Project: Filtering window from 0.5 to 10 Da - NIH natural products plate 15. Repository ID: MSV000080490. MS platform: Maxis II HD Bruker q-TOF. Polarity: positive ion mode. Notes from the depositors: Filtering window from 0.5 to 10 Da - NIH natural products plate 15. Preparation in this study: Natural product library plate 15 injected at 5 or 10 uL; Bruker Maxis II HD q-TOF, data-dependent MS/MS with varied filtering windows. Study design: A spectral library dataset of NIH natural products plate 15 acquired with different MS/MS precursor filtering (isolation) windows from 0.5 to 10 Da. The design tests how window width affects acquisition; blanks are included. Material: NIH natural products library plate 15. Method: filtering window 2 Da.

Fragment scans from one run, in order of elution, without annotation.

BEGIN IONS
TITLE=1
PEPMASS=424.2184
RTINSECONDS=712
368.1494 100
369.1528 18
282.0765 7
297.0981 7
301.0693 5
352.1509 3
165.0164 3
296.0889 1
287.1282 1
END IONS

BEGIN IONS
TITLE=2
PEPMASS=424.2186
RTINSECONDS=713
368.1485 100
369.1516 19
297.1023 6
282.0778 5
301.0699 3
352.1567 2
353.1545 2
296.0964 1
165.0172 1
END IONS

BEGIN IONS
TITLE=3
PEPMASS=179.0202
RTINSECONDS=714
101.0031 100
119.0523 10
120.0526 4
101.9517 2
99.9921 1
164.0720 1
101.0240 1
123.1150 1
156.0400 1
119.0119 1
107.0478 1
91.0554 1
98.0831 1
118.9382 1
END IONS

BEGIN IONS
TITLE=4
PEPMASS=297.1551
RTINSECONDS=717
297.1509 100
241.0871 26
255.1025 19
242.0896 3
256.1055 2
223.0766 2
END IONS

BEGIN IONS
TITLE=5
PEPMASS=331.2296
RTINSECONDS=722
91.0565 100
149.0594 82
207.1296 72
137.0145 55
65.0121 52
173.0083 48
185.9274 48
248.9274 42
313.1805 40
295.2639 40
131.0834 39
329.2543 38
174.9460 37
271.0253 37
END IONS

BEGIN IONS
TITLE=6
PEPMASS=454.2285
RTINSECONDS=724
398.1587 100
399.1631 19
312.0882 10
296.0926 9
382.1640 2
199.0157 2
282.0765 2
364.1556 2
294.0718 1
313.0867 1
326.0975 1
END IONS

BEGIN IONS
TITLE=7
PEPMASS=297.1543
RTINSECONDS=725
241.0870 100
255.1010 72
163.0378 31
242.0890 16
256.1042 10
257.2487 9
223.0798 8
279.2308 8
164.0392 7
236.9712 5
194.9881 5
135.1118 5
243.1029 4
242.8910 4
END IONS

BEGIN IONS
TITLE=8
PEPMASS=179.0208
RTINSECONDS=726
101.0032 100
119.0476 10
102.0051 3
120.0599 3
91.0557 3
92.0617 1
100.0876 1
81.0698 1
121.0549 1
161.9706 1
167.0777 1
80.9464 1
86.8838 1
79.9515 1
END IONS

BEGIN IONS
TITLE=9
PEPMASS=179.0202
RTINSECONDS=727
101.0036 100
119.0494 11
101.0300 4
102.0112 3
164.0711 2
120.0531 2
54.9461 1
101.9497 1
109.9946 1
134.9511 1
161.0608 1
96.9094 1
109.1021 1
119.0098 1
END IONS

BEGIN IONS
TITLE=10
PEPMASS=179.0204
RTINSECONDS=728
101.0026 100
119.0498 13
102.0032 3
103.0021 3
79.0228 2
134.9543 2
91.0583 2
164.0808 2
84.9674 2
155.0238 2
61.0729 2
125.9657 1
108.0891 1
101.9598 1
END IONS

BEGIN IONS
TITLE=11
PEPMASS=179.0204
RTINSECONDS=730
101.0040 100
119.0485 9
102.0043 4
120.0515 3
79.0202 2
99.0601 2
148.0501 1
91.9949 1
91.0593 1
96.0386 1
100.9826 1
101.9477 1
87.9059 1
117.9604 1
END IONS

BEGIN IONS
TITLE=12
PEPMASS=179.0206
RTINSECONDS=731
101.0030 100
119.0509 12
102.0066 4
91.0622 3
152.9652 2
113.8727 2
164.0773 2
107.0726 2
75.9121 1
100.0181 1
96.0933 1
61.0139 1
119.0102 1
93.8922 1
END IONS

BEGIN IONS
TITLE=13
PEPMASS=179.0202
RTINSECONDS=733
101.0034 100
119.0504 14
91.0584 3
147.0494 3
120.0531 2
102.0041 2
134.9534 2
119.0142 2
89.0634 1
134.9742 1
161.0965 1
160.0687 1
103.0062 1
136.9676 1
END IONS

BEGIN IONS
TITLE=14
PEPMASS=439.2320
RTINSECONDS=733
199.0166 100
407.1982 27
321.1259 18
389.1880 11
267.0784 9
153.1270 9
200.0199 7
135.1160 5
408.2028 5
177.1645 4
171.0212 4
109.1014 4
322.1284 3
213.0296 3
END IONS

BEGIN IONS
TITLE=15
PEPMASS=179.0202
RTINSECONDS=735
101.0028 100
119.0489 9
120.0529 6
102.0027 3
119.0138 3
134.9603 2
101.0705 2
161.0975 2
81.0196 2
121.0680 1
85.0664 1
139.0320 1
79.0246 1
53.0400 1
END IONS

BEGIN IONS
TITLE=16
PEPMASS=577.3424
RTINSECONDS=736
577.3353 100
309.1664 16
379.1650 2
291.1633 2
310.1762 1
379.2155 1
END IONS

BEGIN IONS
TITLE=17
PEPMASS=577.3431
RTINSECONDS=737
309.1659 100
379.1801 19
310.1646 7
559.3347 7
140.0676 5
151.1532 5
309.0587 5
244.9448 4
166.0874 4
219.0991 4
201.1653 4
527.9081 3
END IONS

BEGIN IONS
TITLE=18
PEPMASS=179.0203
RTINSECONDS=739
101.0033 100
119.0514 13
102.0070 5
119.0205 3
91.0545 2
120.0513 2
134.9731 2
152.9682 2
125.9925 2
151.9234 1
101.9453 1
79.0211 1
148.9998 1
177.0929 1
END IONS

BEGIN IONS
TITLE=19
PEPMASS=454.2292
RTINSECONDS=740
398.1591 100
296.0920 14
399.1618 13
312.0867 9
294.0748 4
282.0746 3
366.1345 3
73.0653 3
349.1302 2
295.0847 2
297.0944 2
382.1663 1
364.1488 1
336.1219 1
END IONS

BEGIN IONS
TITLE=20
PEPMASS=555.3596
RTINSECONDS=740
251.1646 100
233.1542 72
187.1491 19
163.1484 17
205.1591 16
269.1758 10
173.1349 9
163.0748 8
149.0608 6
209.1510 6
215.1425 6
191.1422 6
121.0645 5
223.1665 5
END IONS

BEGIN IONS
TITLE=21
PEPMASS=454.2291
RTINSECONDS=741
398.1599 100
399.1617 16
454.2223 16
296.0912 11
312.0869 9
366.1337 4
294.0762 4
73.0657 3
295.0836 2
297.0968 1
364.1521 1
324.1261 1
282.0769 1
382.1650 1
END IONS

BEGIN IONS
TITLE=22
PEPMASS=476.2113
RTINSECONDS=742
444.1748 100
372.1219 44
461.1821 30
404.1487 30
429.1656 21
371.1099 21
445.2285 19
418.1365 17
406.1236 16
382.1569 15
390.1280 13
286.0725 12
418.1474 12
397.1798 11
END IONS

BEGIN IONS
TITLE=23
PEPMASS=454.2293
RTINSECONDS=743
398.1595 100
399.1627 15
296.0922 10
312.0871 8
294.0805 4
366.1435 4
282.0786 4
398.2076 4
73.0649 3
336.1264 2
324.1205 2
295.0880 2
327.1059 1
326.1038 1
END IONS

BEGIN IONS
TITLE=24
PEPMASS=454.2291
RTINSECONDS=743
398.1606 100
454.2242 17
399.1639 14
296.0919 10
312.0862 6
366.1337 5
294.0730 2
349.1258 2
399.2159 2
226.0547 2
295.0840 2
147.1156 1
413.2654 1
283.0787 1
END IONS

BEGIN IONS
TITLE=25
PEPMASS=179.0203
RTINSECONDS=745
101.0033 100
119.0509 7
102.0073 5
134.9537 2
100.8808 2
110.0322 2
53.9487 1
107.9631 1
92.0579 1
157.0202 1
102.8873 1
161.0739 1
136.9328 1
119.0186 1
END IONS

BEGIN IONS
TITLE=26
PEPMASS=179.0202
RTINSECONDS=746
101.0036 100
119.0518 8
120.0573 3
119.0118 3
102.0023 2
135.9622 2
95.0864 2
121.0646 2
120.0008 1
134.9767 1
101.9498 1
112.8822 1
135.1152 1
162.0036 1
END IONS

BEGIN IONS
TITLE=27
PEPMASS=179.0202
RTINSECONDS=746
101.0031 100
119.0492 13
134.9546 5
119.0116 3
91.0545 3
137.9629 2
120.0482 2
65.0426 2
102.9458 1
84.9363 1
80.0724 1
173.0712 1
138.1217 1
121.0156 1
END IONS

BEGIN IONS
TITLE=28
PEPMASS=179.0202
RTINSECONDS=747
101.0036 100
119.0487 12
102.0086 3
120.0528 2
134.9570 2
164.0810 2
148.0470 2
94.8811 1
155.0684 1
151.0768 1
100.9647 1
155.9360 1
86.9116 1
173.8960 1
END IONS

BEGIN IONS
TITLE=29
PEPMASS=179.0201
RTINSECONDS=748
101.0034 100
119.0490 11
102.0056 5
164.0792 4
121.0625 2
113.9661 1
135.9321 1
142.0342 1
161.0916 1
91.0555 1
89.9454 1
95.0865 1
167.0778 1
119.0164 1
END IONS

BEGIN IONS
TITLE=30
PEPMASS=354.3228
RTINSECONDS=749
331.3015 100
313.2953 48
117.0728 30
131.0899 29
113.0773 23
354.3188 22
295.2812 17
99.0647 15
77.0053 15
101.0434 14
147.0893 12
127.0919 11
79.0210 11
332.3045 10
END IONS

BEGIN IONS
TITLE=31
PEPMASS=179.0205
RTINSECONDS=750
101.0025 100
119.0515 8
134.9577 4
119.0203 2
91.0517 1
149.0144 1
124.0522 1
131.0858 1
121.0659 1
120.0553 1
44.9499 1
151.0964 1
105.9177 1
76.9671 1
END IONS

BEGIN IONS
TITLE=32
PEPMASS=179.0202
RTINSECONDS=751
101.0027 100
119.0471 14
120.0530 6
91.0561 2
137.9221 1
173.0790 1
58.0660 1
68.9984 1
114.9614 1
134.0957 1
102.0060 1
151.0792 1
END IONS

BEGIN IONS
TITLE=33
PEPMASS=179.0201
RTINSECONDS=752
101.0032 100
119.0491 6
120.0539 6
91.0559 3
151.0748 2
165.8799 1
170.9672 1
121.0658 1
147.0818 1
115.9547 1
47.0081 1
100.0897 1
100.9147 1
164.0748 1
END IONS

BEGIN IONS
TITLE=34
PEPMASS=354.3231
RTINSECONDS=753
331.3023 100
313.2918 56
131.0892 29
113.0783 28
295.2787 28
99.0638 21
117.0721 17
101.0455 13
93.0360 12
332.3024 10
314.2948 9
147.0908 9
127.0962 9
61.0127 9
END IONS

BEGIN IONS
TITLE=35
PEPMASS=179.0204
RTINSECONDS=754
101.0033 100
119.0532 8
120.0562 2
161.0611 1
119.9593 1
91.0687 1
150.9486 1
119.9963 1
138.0702 1
157.0424 1
134.9094 1
END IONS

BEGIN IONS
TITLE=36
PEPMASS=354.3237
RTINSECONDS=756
331.3030 100
313.2916 80
99.0623 39
295.2827 38
131.0905 34
354.3201 32
127.0959 19
117.0754 17
129.0716 16
77.0052 16
332.3043 16
75.0254 15
97.0452 13
113.0766 12
END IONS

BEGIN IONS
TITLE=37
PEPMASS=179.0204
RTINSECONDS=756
101.0026 100
119.0482 13
102.0018 4
134.9539 4
91.0541 3
116.0101 2
120.0518 2
125.0036 2
60.0534 2
160.0754 2
145.0395 2
66.0338 1
66.9497 1
98.0299 1
END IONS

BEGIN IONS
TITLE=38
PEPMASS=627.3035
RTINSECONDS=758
627.2943 100
591.2726 35
315.1590 33
549.2267 16
592.2820 10
295.1331 9
297.1476 8
255.0995 7
241.0854 5
609.2800 4
267.1339 3
259.0977 3
309.1457 2
296.1343 2
END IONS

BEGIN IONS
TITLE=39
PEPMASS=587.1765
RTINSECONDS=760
305.0768 100
306.0850 10
170.9572 5
305.0407 3
233.0888 2
151.9477 2
168.9921 2
159.1193 2
308.8997 2
213.0910 2
107.0458 2
143.0878 1
252.0388 1
87.0450 1
END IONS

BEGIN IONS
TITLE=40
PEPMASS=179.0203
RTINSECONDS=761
101.0024 100
119.0493 15
102.0032 3
121.0623 2
91.0504 2
79.0210 2
135.0179 1
124.0786 1
91.9586 1
155.9904 1
52.8996 1
154.9395 1
90.9606 1
88.9733 1
END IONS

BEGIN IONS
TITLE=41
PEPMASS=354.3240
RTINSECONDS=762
331.3010 100
313.2924 68
295.2806 36
117.0720 29
113.0783 27
99.0618 24
77.0040 23
354.3195 22
131.0896 21
332.3051 15
103.0564 11
145.1042 11
61.0108 8
245.2275 8
END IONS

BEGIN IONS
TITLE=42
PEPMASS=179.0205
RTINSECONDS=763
101.0033 100
119.0497 9
102.0047 4
137.9279 3
119.0147 3
121.0682 3
120.0535 3
101.9430 2
125.0170 2
127.0410 2
115.9504 2
116.0660 1
152.9652 1
56.9699 1
END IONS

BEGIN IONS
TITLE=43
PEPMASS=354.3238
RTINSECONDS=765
331.3007 100
313.2914 41
117.0737 29
131.0880 25
295.2797 19
99.0626 17
77.0054 15
61.0099 13
75.0279 12
127.0932 11
314.2944 10
121.0688 9
97.0476 8
147.0831 7
END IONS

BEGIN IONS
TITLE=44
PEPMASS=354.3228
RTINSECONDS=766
331.3029 100
313.2881 53
117.0724 35
101.0418 35
295.2791 29
131.0876 28
99.0632 27
113.0771 24
332.3058 22
354.3197 21
129.0759 18
147.0833 14
77.0077 13
95.0163 13
END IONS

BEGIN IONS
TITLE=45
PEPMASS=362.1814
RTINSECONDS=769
306.1134 100
307.1166 16
264.0673 1
END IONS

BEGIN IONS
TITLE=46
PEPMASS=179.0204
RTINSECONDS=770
101.0032 100
119.0488 24
91.0548 6
102.0053 5
93.0753 2
119.0142 2
164.0696 2
100.8947 2
111.0458 2
131.0698 2
80.9249 2
160.9703 2
134.9557 1
120.9280 1
END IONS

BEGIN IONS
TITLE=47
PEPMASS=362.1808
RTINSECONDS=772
306.1126 100
307.1169 14
END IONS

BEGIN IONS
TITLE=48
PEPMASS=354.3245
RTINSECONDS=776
331.3019 100
313.2927 78
131.0890 24
117.0713 23
295.2862 22
99.0623 20
113.0771 19
314.2932 19
61.0103 15
89.0420 13
127.0944 13
332.3063 13
75.0261 13
77.0062 12
END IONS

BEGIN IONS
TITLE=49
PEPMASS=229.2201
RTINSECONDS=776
229.2171 100
153.1298 8
101.0591 6
103.0778 6
152.9498 5
117.0876 4
99.1214 4
114.0998 4
95.0825 4
214.1371 3
89.0633 3
85.1030 3
111.0793 3
210.1934 3
END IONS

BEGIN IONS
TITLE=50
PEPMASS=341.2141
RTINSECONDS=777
219.1761 100
83.0494 63
217.1584 26
70.9589 18
263.0926 17
107.0849 15
328.2487 15
199.1460 14
131.0857 13
159.1119 13
264.9725 13
338.9079 13
148.1226 13
84.0518 13
END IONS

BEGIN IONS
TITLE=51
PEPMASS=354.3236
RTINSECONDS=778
331.3024 100
313.2912 61
131.0889 22
295.2805 21
113.0780 20
117.0726 15
332.3046 14
99.0611 14
93.0378 11
147.0861 10
95.0187 10
114.0779 9
111.0664 9
129.0740 9
END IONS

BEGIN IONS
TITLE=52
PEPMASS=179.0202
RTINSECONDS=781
101.0028 100
119.0500 15
102.0066 2
120.0521 2
155.9768 2
148.0355 1
147.0046 1
137.9301 1
91.0573 1
108.0787 1
150.1107 1
61.0310 1
132.9724 1
END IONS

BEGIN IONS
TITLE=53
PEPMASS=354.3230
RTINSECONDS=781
331.3033 100
313.2915 45
131.0881 32
99.0614 24
354.3231 17
113.0779 16
77.0056 15
332.3009 14
295.2786 14
117.0734 13
314.2990 9
75.0255 9
147.0851 8
129.0726 8
END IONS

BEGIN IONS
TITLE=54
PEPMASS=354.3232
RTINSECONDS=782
331.3026 100
313.2924 67
113.0783 39
99.0645 33
354.3185 29
131.0885 29
295.2822 25
332.3058 23
147.0871 23
117.0728 22
127.0951 18
145.1047 16
61.0109 16
103.0577 16
END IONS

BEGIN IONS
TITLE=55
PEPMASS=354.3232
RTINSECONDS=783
331.3011 100
313.2921 87
117.0717 36
131.0898 33
99.0619 31
295.2803 30
113.0796 21
354.3194 15
332.3020 14
77.0045 14
95.0168 11
314.2907 10
101.0418 10
75.0253 10
END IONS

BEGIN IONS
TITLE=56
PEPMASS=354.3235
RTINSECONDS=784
331.3016 100
313.2920 71
113.0784 34
295.2793 28
117.0725 26
131.0893 25
99.0613 24
127.0957 21
147.0844 15
332.3128 14
77.0050 12
129.0728 10
75.0242 9
111.0636 7
END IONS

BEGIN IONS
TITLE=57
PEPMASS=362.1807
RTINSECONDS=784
362.1754 100
306.1121 41
307.1153 6
264.0675 1
288.1035 1
END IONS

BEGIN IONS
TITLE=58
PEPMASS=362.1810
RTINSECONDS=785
362.1760 100
306.1126 41
307.1143 6
288.1007 2
264.0674 1
END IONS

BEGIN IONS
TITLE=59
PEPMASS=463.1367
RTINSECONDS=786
223.0642 100
299.0620 92
355.0714 34
281.0501 28
297.0836 27
225.0441 27
300.0623 18
224.0632 16
207.0319 11
356.0719 11
149.0466 9
167.0544 7
371.1045 6
285.0102 6
END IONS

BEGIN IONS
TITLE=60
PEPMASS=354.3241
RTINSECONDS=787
331.3024 100
313.2925 67
295.2817 26
131.0889 20
99.0634 20
117.0737 17
332.2998 16
113.0766 15
147.0830 14
77.0063 11
101.0416 10
97.0998 10
79.0220 9
314.2944 9
END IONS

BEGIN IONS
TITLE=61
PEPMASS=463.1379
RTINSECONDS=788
299.0587 100
355.0747 55
223.0615 44
225.0514 27
281.0509 24
297.0843 22
300.0582 17
299.1026 13
224.0631 12
340.1090 9
286.0058 8
119.0836 8
122.9431 8
136.9769 7
END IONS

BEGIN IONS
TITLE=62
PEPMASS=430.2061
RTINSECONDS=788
374.1352 100
375.1455 16
137.0979 7
316.0576 5
374.1995 5
377.7031 5
426.8272 5
140.0651 4
145.1042 4
259.2379 4
265.3026 4
381.7394 4
286.0662 3
351.2558 3
END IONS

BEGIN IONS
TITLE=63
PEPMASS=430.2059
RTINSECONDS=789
374.1341 100
375.1382 9
153.0130 8
123.0444 6
203.1860 6
363.6993 6
361.1940 5
125.0925 5
137.0582 5
398.1663 5
414.2595 5
223.2673 5
293.0646 4
316.0115 4
END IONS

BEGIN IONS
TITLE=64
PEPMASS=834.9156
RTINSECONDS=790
352.1548 100
408.2165 66
430.1990 56
353.1587 25
409.2172 21
797.3035 6
815.3245 5
374.1343 5
354.1617 4
410.2219 3
798.3117 3
785.3112 2
431.1790 1
500.1943 1
END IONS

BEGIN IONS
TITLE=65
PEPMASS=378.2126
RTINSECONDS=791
322.1437 100
266.0813 71
323.1466 15
267.0845 9
254.0805 4
END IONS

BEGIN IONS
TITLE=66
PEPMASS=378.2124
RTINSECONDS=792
322.1439 100
266.0815 64
323.1465 15
267.0838 8
254.0822 3
END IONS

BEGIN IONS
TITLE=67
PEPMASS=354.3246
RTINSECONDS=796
331.3032 100
313.2900 88
295.2827 34
113.0769 31
99.0627 28
117.0727 26
131.0874 19
332.3055 17
77.0051 14
101.0412 11
127.0940 10
121.0667 10
97.0467 9
75.0249 9
END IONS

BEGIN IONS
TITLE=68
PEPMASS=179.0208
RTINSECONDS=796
101.0028 100
91.0539 5
102.0077 4
121.0649 3
119.0461 3
118.1028 1
120.0595 1
137.9207 1
153.9785 1
134.9533 1
105.9585 1
161.1292 1
68.0899 1
125.9656 1
END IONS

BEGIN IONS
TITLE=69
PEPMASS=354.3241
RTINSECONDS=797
331.3014 100
313.2917 56
295.2828 33
113.0779 31
117.0731 18
99.0623 17
131.0879 16
75.0270 15
314.2938 11
305.2117 10
97.0994 9
145.1030 9
107.0525 8
135.0830 7
END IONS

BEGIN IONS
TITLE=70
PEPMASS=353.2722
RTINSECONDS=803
331.3036 100
313.2930 94
117.0732 35
99.0630 29
295.2830 26
131.0878 25
113.0767 21
77.0051 18
103.0579 14
61.0129 9
79.0223 9
129.0725 8
97.0384 8
147.0840 7
END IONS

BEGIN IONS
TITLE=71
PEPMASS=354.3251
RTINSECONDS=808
331.3025 100
313.2913 48
113.0792 35
131.0887 27
295.2847 23
117.0734 21
75.0255 20
314.2956 16
332.3029 16
99.0627 16
61.0113 14
107.0521 11
147.0827 10
77.0059 9
END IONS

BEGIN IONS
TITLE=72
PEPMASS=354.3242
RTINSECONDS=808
331.3034 100
313.2912 65
354.3190 28
113.0776 27
295.2806 25
117.0738 25
77.0054 20
99.0629 18
131.0890 13
103.0571 11
314.2985 10
332.3027 10
147.0844 9
95.0162 9
END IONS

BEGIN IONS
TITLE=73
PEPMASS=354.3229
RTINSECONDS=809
331.3026 100
313.2919 50
131.0892 31
295.2826 24
99.0619 22
117.0728 20
113.0779 20
101.0420 18
77.0061 16
332.3085 14
75.0273 11
314.2966 9
147.0834 9
95.0136 8
END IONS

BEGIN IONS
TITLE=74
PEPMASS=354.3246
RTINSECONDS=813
331.3032 100
313.2910 85
131.0880 37
117.0727 34
295.2808 29
99.0626 25
113.0775 22
147.0828 19
77.0055 19
75.0261 16
89.0437 12
332.3040 11
107.0536 11
101.0433 10
END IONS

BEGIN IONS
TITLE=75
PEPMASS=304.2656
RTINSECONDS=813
304.2623 100
285.3154 4
245.9382 2
158.0730 2
243.0475 2
151.0303 2
157.0898 2
226.1490 2
271.9195 2
275.2404 2
165.0540 2
257.7324 2
275.0755 2
149.1332 2
END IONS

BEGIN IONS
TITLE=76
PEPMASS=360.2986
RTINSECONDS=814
282.2796 100
79.0229 32
247.2422 24
265.2529 15
283.2802 15
100.0746 9
142.1210 8
170.1598 8
114.0935 7
181.1954 7
109.1009 5
162.9984 5
111.1167 5
135.1161 5
END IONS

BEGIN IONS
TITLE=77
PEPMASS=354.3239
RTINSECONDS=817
331.3044 100
313.2918 63
113.0794 28
295.2831 26
117.0727 19
99.0626 18
131.0891 17
332.3082 13
101.0416 11
77.0053 10
95.0178 9
129.0731 9
145.1040 8
75.0265 8
END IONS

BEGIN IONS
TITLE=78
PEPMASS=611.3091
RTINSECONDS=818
537.2285 100
538.2352 26
593.2902 25
255.1020 15
495.1790 9
551.2408 9
594.2939 8
283.1307 4
227.1065 4
537.3178 3
539.2281 3
311.1660 3
295.1298 2
241.0946 2
END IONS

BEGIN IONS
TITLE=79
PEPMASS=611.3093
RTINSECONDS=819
537.2267 100
593.2921 27
538.2314 18
255.1036 13
495.1787 10
594.2847 7
551.2395 6
295.1341 5
227.1095 4
495.2576 4
283.1317 3
552.2403 3
243.1048 3
555.2324 3
END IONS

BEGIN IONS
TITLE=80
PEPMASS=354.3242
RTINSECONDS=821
331.3013 100
313.2916 60
295.2827 33
131.0891 30
113.0776 28
99.0615 27
354.3212 25
77.0056 24
117.0723 20
101.0431 13
147.0847 12
129.0750 11
314.2950 10
61.0140 10
END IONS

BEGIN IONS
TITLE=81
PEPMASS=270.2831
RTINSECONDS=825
102.0922 100
95.0850 77
223.2435 53
193.0874 51
191.9547 50
109.1185 43
132.9333 42
252.2438 42
80.9463 41
207.2038 41
100.9984 40
229.2292 39
82.8930 38
244.1113 38
END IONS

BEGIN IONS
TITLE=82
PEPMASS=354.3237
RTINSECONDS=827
331.3011 100
313.2923 72
131.0883 33
113.0781 30
77.0051 29
117.0719 22
295.2812 20
147.0841 20
314.2961 15
101.0407 14
332.3033 13
99.0612 12
75.0267 12
145.1028 11
END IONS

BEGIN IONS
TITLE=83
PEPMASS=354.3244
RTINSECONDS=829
331.3011 100
313.2918 75
131.0887 34
117.0727 32
113.0767 27
295.2816 27
99.0625 26
332.3087 19
101.0420 16
147.0833 14
77.0057 13
145.1052 13
314.2912 9
127.0957 8
END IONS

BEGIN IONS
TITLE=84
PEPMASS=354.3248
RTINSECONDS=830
331.3034 100
313.2921 97
131.0897 41
99.0613 36
113.0785 26
295.2798 25
332.3050 24
117.0749 24
75.0263 15
101.0417 15
147.0840 13
127.0932 13
129.0731 13
77.0054 12
END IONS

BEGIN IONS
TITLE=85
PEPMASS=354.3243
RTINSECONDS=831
331.3025 100
313.2908 69
295.2794 29
77.0058 25
113.0784 24
99.0624 21
117.0734 21
332.3028 20
131.0885 19
314.2980 14
75.0266 10
349.3124 9
147.0832 9
101.0413 9
END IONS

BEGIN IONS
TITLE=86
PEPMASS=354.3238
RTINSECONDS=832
331.3014 100
313.2914 71
295.2799 23
113.0777 20
131.0887 19
99.0628 16
117.0729 15
332.3065 14
101.0407 13
75.0259 13
147.0834 8
89.0413 8
77.0065 7
349.3181 6
END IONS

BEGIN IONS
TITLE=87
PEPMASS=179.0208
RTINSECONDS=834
101.0037 100
119.0488 19
91.0534 10
120.0521 6
102.0047 5
148.0545 4
128.8376 2
141.9109 2
58.0644 2
109.0584 2
93.0715 2
56.0092 2
101.0984 2
175.0722 2
END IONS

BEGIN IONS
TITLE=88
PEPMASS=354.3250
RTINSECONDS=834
331.3025 100
313.2902 74
131.0893 33
295.2798 31
99.0629 27
113.0787 27
117.0721 21
101.0419 17
332.3031 16
127.0936 14
77.0055 12
147.0827 11
129.0734 11
319.2975 9
END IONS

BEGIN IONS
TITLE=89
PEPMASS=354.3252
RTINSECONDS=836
331.3024 100
313.2887 62
131.0897 32
295.2818 31
117.0749 29
113.0775 29
99.0625 21
75.0259 18
332.3036 17
147.0817 16
77.0061 14
101.0431 11
95.0165 11
79.0210 10
END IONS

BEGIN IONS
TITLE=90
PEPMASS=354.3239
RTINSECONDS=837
331.3016 100
313.2921 63
99.0628 27
295.2804 27
117.0734 27
113.0785 23
131.0896 22
332.3020 20
75.0259 14
314.2950 12
147.0817 12
61.0107 10
77.0050 10
135.0852 8
END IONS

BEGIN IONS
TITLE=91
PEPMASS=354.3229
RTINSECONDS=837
331.3035 100
313.2915 64
295.2808 28
99.0630 28
117.0732 19
113.0777 16
131.0894 15
77.0066 13
95.0145 12
332.3076 12
127.0939 10
75.0263 10
61.0114 9
129.0738 7
END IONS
